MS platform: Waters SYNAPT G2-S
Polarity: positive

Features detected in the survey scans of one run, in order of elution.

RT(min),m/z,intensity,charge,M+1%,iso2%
9.08,350.214,1.2e3,1,19,-
9.14,280.101,2.4e3,-,-,-
9.14,96.962,1.7e3,-,-,-
9.14,84.961,7.5e2,-,-,-
9.15,98.962,1.4e3,-,-,-
9.19,273.172,7.0e2,-,-,-
9.20,404.271,1.2e3,1,21,-
9.21,272.964,1.2e3,-,-,-
9.21,206.976,9.3e2,-,-,-
9.21,144.983,7.3e2,-,-,-
9.21,268.970,3.7e3,1,9,105
9.25,299.115,2.1e3,-,-,-
9.28,261.114,1.6e3,-,-,-
9.29,354.210,1.6e3,-,-,-
9.31,316.780,8.3e2,-,-,-
9.32,279.161,7.1e3,-,-,-
9.32,316.810,6.0e3,1,12,-
9.32,715.454,1.2e3,1,38,-
9.32,317.863,6.5e2,-,-,-
9.34,316.255,1.7e6,-,-,-
9.34,317.257,9.6e5,1,13,1
9.34,316.328,2.1e5,1,17,-
9.34,257.179,7.8e4,1,12,1
9.34,631.501,6.4e4,1,34,6
9.34,85.029,3.1e4,1,3,-
9.34,317.038,2.3e4,-,-,-
9.34,316.965,2.1e4,-,-,-
9.34,968.733,2.1e4,1,53,15
9.34,653.483,1.5e4,1,33,6
9.34,316.670,1.4e4,-,-,-
9.34,316.820,7.3e3,-,-,-
9.34,155.145,5.6e3,1,9,-
9.34,316.537,5.4e3,1,29,-
9.34,946.751,4.8e3,1,55,-
9.34,316.894,4.7e3,-,-,-
9.34,330.269,4.5e3,1,13,-
9.34,316.803,4.3e3,3,30,-
9.34,317.502,4.2e3,3,30,-
9.34,316.746,4.2e3,-,-,-
9.34,144.103,3.4e3,-,-,-
